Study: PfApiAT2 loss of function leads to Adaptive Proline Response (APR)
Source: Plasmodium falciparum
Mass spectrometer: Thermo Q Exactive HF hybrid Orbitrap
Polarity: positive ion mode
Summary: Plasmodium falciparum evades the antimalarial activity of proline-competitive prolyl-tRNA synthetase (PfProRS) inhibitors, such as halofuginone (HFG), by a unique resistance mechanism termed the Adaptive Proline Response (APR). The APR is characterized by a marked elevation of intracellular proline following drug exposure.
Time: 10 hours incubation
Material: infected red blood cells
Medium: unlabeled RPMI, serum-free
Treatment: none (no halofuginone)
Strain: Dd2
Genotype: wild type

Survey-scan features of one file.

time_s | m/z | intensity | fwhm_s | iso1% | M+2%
171 | 108.081 | 5.0e5 | 3 | - | -
171 | 665.167 | 3.0e5 | 11 | - | -
173 | 118.065 | 6.3e5 | 2 | - | -
173 | 74.096 | 1.2e6 | 3 | - | -
174 | 667.184 | 2.2e6 | 20 | - | -
174 | 74.352 | 1.5e6 | 2 | - | -
174 | 72.460 | 3.8e5 | 7 | - | -
174 | 668.146 | 1.2e6 | 23 | 56 | -
174 | 108.081 | 7.3e5 | 1 | - | -
174 | 697.209 | 2.5e6 | 17 | 44 | 31
174 | 632.170 | 2.1e6 | 25 | 40 | -
174 | 118.065 | 6.6e5 | 6 | - | -
174 | 74.463 | 5.5e5 | 2 | - | -
174 | 657.202 | 4.7e5 | 15 | - | -
175 | 74.096 | 1.4e6 | 1 | - | -
176 | 108.081 | 7.2e5 | 2 | - | -
176 | 685.173 | 7.1e5 | 14 | - | -
176 | 74.352 | 1.1e6 | 4 | - | -
177 | 74.463 | 3.9e5 | 5 | - | -
178 | 113.035 | 1.1e6 | 2 | - | -
180 | 74.352 | 7.6e5 | 3 | - | -
180 | 113.035 | 1.8e6 | 2 | - | -
180 | 74.096 | 1.4e6 | 1 | - | -
181 | 118.065 | 6.5e5 | 2 | - | -
182 | 127.050 | 1.5e6 | 2 | - | -
182 | 74.096 | 2.0e6 | 2 | - | -
183 | 666.130 | 4.3e5 | 12 | - | -
183 | 651.143 | 1.5e6 | 37 | - | -
183 | 667.139 | 8.3e5 | 18 | - | -
185 | 127.050 | 1.8e6 | 4 | - | -
185 | 118.065 | 6.7e5 | 4 | - | -
185 | 74.352 | 4.1e5 | 5 | - | -
185 | 74.096 | 1.9e6 | 2 | - | -
185 | 504.323 | 3.9e5 | 12 | - | -
187 | 127.050 | 2.0e6 | 2 | - | -
188 | 127.050 | 2.2e6 | 1 | 7 | -
188 | 120.045 | 1.5e6 | 13 | - | -
188 | 267.097 | 2.1e6 | 13 | 14 | -
188 | 118.065 | 6.6e5 | 3 | - | -
189 | 127.050 | 2.1e6 | 1 | - | -
189 | 130.159 | 8.6e5 | 3 | - | -
190 | 130.159 | 8.7e5 | 3 | - | -
190 | 118.065 | 6.3e5 | 5 | - | -
191 | 74.096 | 1.9e6 | 2 | - | -
191 | 193.055 | 3.0e5 | 12 | - | -
192 | 673.696 | 3.0e5 | 24 | - | -
192 | 74.096 | 2.1e6 | 2 | - | -
193 | 74.096 | 1.8e6 | 1 | - | -
195 | 130.159 | 1.0e6 | 5 | - | -
196 | 686.176 | 3.9e5 | 12 | - | -
198 | 118.065 | 6.8e5 | 5 | - | -
198 | 685.173 | 9.9e5 | 12 | - | -
198 | 220.118 | 7.7e5 | 24 | - | -
198 | 186.213 | 3.9e5 | 7 | - | -
198 | 687.170 | 3.8e5 | 9 | 35 | 11
200 | 114.092 | 8.1e5 | 4 | - | -
202 | 212.164 | 2.4e6 | 29 | - | -
202 | 245.076 | 7.5e5 | 21 | 12 | -
202 | 265.003 | 5.9e5 | 66 | - | -
202 | 186.214 | 4.2e5 | 9 | - | -
202 | 186.213 | 3.7e5 | 5 | - | -
203 | 108.081 | 1.6e6 | 24 | - | -
203 | 347.123 | 1.2e6 | 20 | 16 | -
203 | 186.230 | 3.1e5 | 4 | - | -
203 | 213.168 | 2.9e5 | 25 | - | -
203 | 130.159 | 1.3e6 | 3 | - | -
206 | 186.213 | 3.2e5 | 5 | - | -
208 | 186.214 | 3.2e5 | 2 | - | -
208 | 113.035 | 1.5e6 | 3 | - | -
208 | 186.230 | 3.1e5 | 8 | - | -
209 | 74.096 | 1.7e6 | 3 | - | -
209 | 118.065 | 6.4e5 | 5 | - | -
210 | 679.178 | 6.5e5 | 12 | - | -
211 | 186.213 | 4.2e5 | 9 | - | -
211 | 114.092 | 1.8e6 | 8 | - | -
211 | 250.987 | 1.6e6 | 68 | - | -
211 | 731.179 | 9.1e5 | 13 | 46 | -
211 | 113.035 | 8.5e5 | 2 | - | -
211 | 144.065 | 3.2e5 | 21 | - | -
212 | 678.175 | 1.6e6 | 13 | - | -
212 | 80.050 | 1.2e6 | 2 | - | -
212 | 208.064 | 5.0e5 | 18 | - | -
213 | 733.177 | 3.6e5 | 14 | - | -
214 | 118.065 | 6.7e5 | 4 | - | -
214 | 186.230 | 3.7e5 | 5 | - | -
214 | 130.159 | 1.5e6 | 11 | - | -
215 | 356.066 | 1.3e6 | 24 | - | -
215 | 74.096 | 2.1e6 | 1 | - | -
216 | 108.081 | 1.6e6 | 13 | - | -
216 | 186.213 | 4.3e5 | 9 | - | -
216 | 118.065 | 6.6e5 | 1 | - | -
218 | 74.096 | 2.2e6 | 3 | - | -
218 | 118.065 | 6.4e5 | 1 | - | -
218 | 186.230 | 3.8e5 | 4 | - | -
219 | 130.159 | 2.0e6 | 2 | - | -
220 | 186.213 | 4.6e5 | 7 | - | -
221 | 186.230 | 4.3e5 | 4 | - | -
221 | 100.076 | 3.2e5 | 21 | - | -
221 | 138.055 | 2.9e5 | 24 | - | -
221 | 108.081 | 1.8e6 | 3 | - | -
